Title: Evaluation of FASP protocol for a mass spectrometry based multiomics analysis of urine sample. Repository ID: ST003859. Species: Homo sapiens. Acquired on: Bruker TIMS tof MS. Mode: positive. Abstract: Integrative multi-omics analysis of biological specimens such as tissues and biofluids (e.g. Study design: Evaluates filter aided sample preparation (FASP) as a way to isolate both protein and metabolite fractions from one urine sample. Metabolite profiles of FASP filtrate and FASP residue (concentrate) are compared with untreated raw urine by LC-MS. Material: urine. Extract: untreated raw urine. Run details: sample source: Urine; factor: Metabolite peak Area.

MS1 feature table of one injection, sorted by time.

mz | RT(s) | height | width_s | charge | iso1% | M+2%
65.038 | 476 | 1.8e3 | 8 | - | - | -
237.109 | 477 | 4.2e3 | 8 | - | - | -
452.240 | 477 | 3.7e3 | 5 | 1 | 35 | -
297.086 | 477 | 3.4e3 | 9 | - | - | -
252.120 | 477 | 2.2e3 | 11 | - | - | -
471.214 | 477 | 5.2e3 | 7 | 1 | 28 | -
315.191 | 477 | 3.4e3 | 6 | - | - | -
263.088 | 477 | 1.8e3 | 9 | - | - | -
267.119 | 478 | 6.6e3 | 7 | 1 | 18 | -
237.182 | 478 | 4.6e3 | 8 | 1 | 20 | -
569.172 | 478 | 3.3e3 | 8 | - | - | -
100.074 | 478 | 3.2e3 | 7 | - | - | -
483.141 | 478 | 2.6e3 | 7 | - | - | -
416.295 | 478 | 2.2e3 | 5 | - | - | -
432.305 | 478 | 2.0e3 | 5 | - | - | -
241.103 | 478 | 1.9e3 | 8 | - | - | -
94.031 | 478 | 1.7e3 | 5 | - | - | -
286.675 | 479 | 7.7e3 | 4 | - | - | -
60.080 | 479 | 4.7e3 | 6 | - | - | -
85.027 | 479 | 4.7e3 | 5 | - | - | -
265.140 | 479 | 3.5e3 | 9 | - | - | -
463.152 | 479 | 2.0e3 | 11 | - | - | -
219.171 | 479 | 1.9e3 | 9 | - | - | -
223.093 | 479 | 7.9e3 | 7 | - | - | -
309.223 | 479 | 2.9e3 | 9 | - | - | -
399.160 | 479 | 2.7e3 | 7 | - | - | -
247.130 | 479 | 2.1e3 | 12 | - | - | -
219.099 | 480 | 6.4e3 | 8 | 1 | 16 | -
473.226 | 480 | 4.7e3 | 5 | 1 | 23 | -
502.279 | 480 | 4.5e3 | 9 | 1 | 26 | -
453.180 | 480 | 2.5e3 | 7 | 1 | 26 | -
107.047 | 480 | 2.1e3 | 6 | - | - | -
121.026 | 480 | 3.1e3 | 9 | - | - | -
123.079 | 480 | 2.8e3 | 7 | - | - | -
428.150 | 480 | 2.1e3 | 7 | - | - | -
316.207 | 481 | 8.9e3 | 6 | 1 | 21 | -
273.163 | 481 | 4.2e3 | 7 | 1 | 15 | -
291.128 | 481 | 4.0e3 | 9 | 1 | 20 | -
345.201 | 481 | 3.2e3 | 6 | - | - | -
395.128 | 481 | 3.0e3 | 8 | - | - | -
485.252 | 481 | 1.7e3 | 10 | - | - | -
191.140 | 483 | 4.4e3 | 7 | - | - | -
311.133 | 483 | 2.4e3 | 4 | - | - | -
329.118 | 483 | 5.7e3 | 7 | - | - | -
262.234 | 483 | 4.9e3 | 5 | - | - | -
351.100 | 483 | 3.2e3 | 7 | 1 | 21 | -
245.089 | 483 | 2.6e3 | 5 | - | - | -
389.211 | 483 | 2.5e3 | 5 | - | - | -
379.097 | 483 | 1.9e3 | 8 | - | - | -
287.143 | 484 | 8.0e3 | 10 | 1 | 17 | -
449.102 | 484 | 7.1e3 | 8 | - | - | -
293.098 | 484 | 3.5e3 | 5 | - | - | -
257.146 | 484 | 2.8e3 | 8 | 1 | 24 | -
46.065 | 484 | 2.6e3 | 15 | - | - | -
153.089 | 484 | 2.5e3 | 7 | - | - | -
44.049 | 484 | 2.4e3 | 8 | - | - | -
393.143 | 484 | 2.1e3 | 9 | - | - | -
411.194 | 484 | 2.0e3 | 6 | - | - | -
342.222 | 484 | 1.9e3 | 5 | - | - | -
347.180 | 484 | 3.4e3 | 6 | - | - | -
279.128 | 484 | 2.1e3 | 5 | - | - | -
177.161 | 484 | 1.9e3 | 6 | - | - | -
385.180 | 485 | 4.8e3 | 8 | 1 | 29 | -
273.072 | 485 | 4.3e3 | 9 | 1 | 22 | -
350.156 | 485 | 3.5e3 | 6 | - | - | -
209.151 | 486 | 3.9e3 | 9 | - | - | -
407.162 | 486 | 2.4e3 | 7 | 1 | 32 | -
260.090 | 486 | 2.0e3 | 6 | - | - | -
412.185 | 486 | 3.3e3 | 6 | 1 | 29 | -
311.015 | 486 | 2.7e3 | 8 | - | - | -
231.060 | 486 | 2.2e3 | 9 | - | - | -
232.097 | 486 | 2.1e3 | 8 | - | - | -
192.099 | 486 | 2.0e3 | 6 | - | - | -
133.099 | 486 | 2.0e3 | 7 | - | - | -
327.100 | 486 | 1.8e3 | 8 | - | - | -
306.166 | 487 | 2.4e3 | 5 | - | - | -
372.233 | 487 | 6.0e3 | 8 | 1 | 23 | -
347.166 | 487 | 4.3e3 | 11 | - | - | -
229.013 | 487 | 4.0e3 | 7 | - | - | -
305.181 | 487 | 3.1e3 | 6 | 1 | 29 | -
90.054 | 487 | 2.6e3 | 9 | - | - | -
278.101 | 487 | 2.3e3 | 10 | - | - | -
398.144 | 487 | 2.0e3 | 6 | - | - | -
234.203 | 488 | 6.0e3 | 5 | 1 | 18 | -
523.246 | 488 | 5.1e3 | 9 | 1 | 37 | -
432.341 | 488 | 4.8e3 | 5 | 1 | 32 | -
426.199 | 488 | 3.5e3 | 5 | 1 | 22 | -
455.149 | 488 | 2.9e3 | 8 | 1 | 31 | -
450.105 | 488 | 1.9e3 | 8 | - | - | -
130.048 | 488 | 6.6e3 | 9 | - | - | -
193.083 | 488 | 4.4e3 | 7 | - | - | -
254.135 | 488 | 3.3e3 | 7 | - | - | -
329.155 | 488 | 2.7e3 | 8 | - | - | -
305.107 | 488 | 2.2e3 | 11 | - | - | -
208.094 | 488 | 2.0e3 | 9 | - | - | -
233.089 | 488 | 1.8e3 | 7 | - | - | -
129.064 | 489 | 7.1e3 | 6 | - | - | -
293.142 | 489 | 6.7e3 | 6 | 1 | 17 | 18
147.074 | 489 | 6.2e3 | 8 | - | - | -
387.157 | 489 | 5.2e3 | 8 | 1 | 27 | -
358.254 | 489 | 4.0e3 | 11 | 1 | 25 | -
447.191 | 489 | 2.5e3 | 9 | 1 | 31 | -
297.087 | 489 | 2.4e3 | 4 | - | - | -
238.104 | 489 | 2.0e3 | 7 | - | - | -
285.129 | 490 | 5.8e3 | 9 | 1 | 25 | -
207.099 | 490 | 4.0e3 | 12 | - | - | -
473.193 | 490 | 2.2e3 | 11 | 1 | 37 | -
225.120 | 490 | 1.8e3 | 7 | - | - | -
461.159 | 490 | 1.8e3 | 7 | - | - | -
483.141 | 490 | 7.0e3 | 10 | 1 | 24 | 10
249.109 | 490 | 5.1e3 | 7 | 1 | 20 | -
369.147 | 491 | 6.1e3 | 8 | - | - | -
475.241 | 491 | 5.9e3 | 5 | 1 | 28 | -
209.078 | 491 | 4.8e3 | 10 | - | - | -
153.125 | 491 | 3.7e3 | 8 | - | - | -
229.140 | 491 | 3.4e3 | 8 | - | - | -
381.113 | 491 | 2.9e3 | 12 | - | - | -
115.037 | 491 | 2.3e3 | 7 | - | - | -
221.125 | 491 | 1.8e3 | 6 | - | - | -
498.228 | 491 | 1.8e3 | 6 | - | - | -
266.099 | 491 | 9.2e3 | 8 | 1 | 16 | -
163.073 | 491 | 3.4e3 | 8 | - | - | -
235.055 | 491 | 2.8e3 | 8 | - | - | -
391.094 | 491 | 2.7e3 | 7 | - | - | -
407.089 | 491 | 2.4e3 | 7 | - | - | -
421.154 | 491 | 2.2e3 | 7 | - | - | -
69.033 | 491 | 2.1e3 | 9 | - | - | -
444.180 | 491 | 2.1e3 | 7 | - | - | -
337.085 | 491 | 2.0e3 | 15 | - | - | -
281.143 | 492 | 4.4e3 | 6 | 1 | 19 | -
91.053 | 492 | 3.2e3 | 16 | - | - | -
450.225 | 492 | 2.7e3 | 6 | 1 | 42 | -
197.126 | 492 | 2.3e3 | 8 | - | - | -
242.135 | 492 | 2.2e3 | 8 | - | - | -
349.084 | 493 | 5.2e3 | 8 | 1 | 28 | -
385.108 | 493 | 5.0e3 | 8 | - | - | -
134.094 | 493 | 4.6e3 | 6 | - | - | -
189.146 | 493 | 2.4e3 | 8 | - | - | -
513.130 | 493 | 8.9e3 | 8 | 1 | 28 | -
508.174 | 493 | 5.3e3 | 8 | - | - | -
162.089 | 493 | 4.1e3 | 6 | - | - | -
171.136 | 493 | 3.8e3 | 9 | - | - | -
151.073 | 493 | 3.0e3 | 8 | - | - | -
399.123 | 493 | 2.2e3 | 8 | - | - | -
551.179 | 493 | 2.1e3 | 9 | 1 | 37 | -
422.223 | 493 | 2.0e3 | 8 | - | - | -
205.083 | 494 | 5.9e3 | 8 | - | - | -
213.157 | 494 | 4.7e3 | 7 | - | - | -
407.128 | 494 | 2.1e3 | 12 | 1 | 41 | -
308.148 | 494 | 5.3e3 | 6 | 1 | 19 | -
443.149 | 494 | 4.0e3 | 9 | 1 | 39 | -
403.283 | 494 | 3.0e3 | 6 | - | - | -
257.186 | 494 | 2.1e3 | 6 | - | - | -
425.138 | 495 | 5.6e3 | 9 | 1 | 22 | -
303.191 | 495 | 5.5e3 | 6 | 1 | 23 | -
385.142 | 495 | 3.9e3 | 8 | - | - | -
285.181 | 495 | 2.3e3 | 8 | - | - | -
359.127 | 495 | 2.0e3 | 8 | - | - | -
395.129 | 495 | 2.0e3 | 8 | - | - | -
394.146 | 495 | 1.8e3 | 6 | - | - | -
505.234 | 495 | 1.8e3 | 6 | - | - | -
509.156 | 495 | 8.4e3 | 8 | 1 | 32 | 9
301.114 | 495 | 5.1e3 | 8 | - | - | -
294.137 | 495 | 4.4e3 | 8 | - | - | -
302.099 | 495 | 3.4e3 | 7 | - | - | -
341.759 | 495 | 3.3e3 | 5 | - | - | -
322.197 | 495 | 2.4e3 | 7 | - | - | -
504.201 | 496 | 6.8e3 | 8 | 1 | 27 | -
351.245 | 496 | 5.0e3 | 5 | 2 | 48 | -
221.076 | 496 | 3.2e3 | 7 | - | - | -
491.148 | 497 | 8.9e3 | 8 | 1 | 27 | -
276.724 | 497 | 6.1e3 | 5 | 2 | 24 | -
349.196 | 497 | 3.8e3 | 8 | - | - | -
181.083 | 497 | 3.6e3 | 6 | - | - | -
346.254 | 497 | 2.4e3 | 6 | - | - | -
206.079 | 497 | 1.9e3 | 7 | - | - | -
393.143 | 497 | 6.7e3 | 6 | - | - | -
331.249 | 497 | 4.3e3 | 5 | 2 | 43 | -
478.258 | 497 | 4.3e3 | 8 | 1 | 37 | -
360.269 | 497 | 3.8e3 | 6 | 1 | 21 | -
223.093 | 497 | 3.5e3 | 8 | - | - | -
265.103 | 497 | 3.0e3 | 9 | - | - | -
362.198 | 497 | 2.4e3 | 6 | - | - | -
123.042 | 497 | 2.3e3 | 9 | - | - | -
551.241 | 497 | 2.2e3 | 6 | - | - | -
149.058 | 497 | 2.1e3 | 10 | - | - | -
487.165 | 497 | 1.8e3 | 7 | - | - | -
198.081 | 497 | 1.8e3 | 7 | - | - | -
253.139 | 498 | 2.2e3 | 13 | - | - | -
283.113 | 498 | 2.0e3 | 9 | - | - | -
382.109 | 498 | 1.8e3 | 7 | - | - | -
461.222 | 498 | 3.5e3 | 7 | 1 | 31 | -
81.069 | 498 | 2.6e3 | 13 | - | - | -
261.109 | 498 | 2.5e3 | 8 | - | - | -
153.089 | 498 | 1.7e3 | 4 | - | - | -
477.256 | 499 | 3.1e3 | 5 | - | - | -
345.114 | 499 | 2.4e3 | 7 | - | - | -
331.186 | 499 | 2.0e3 | 8 | - | - | -
79.053 | 499 | 1.9e3 | 18 | - | - | -
481.125 | 499 | 1.7e3 | 9 | - | - | -
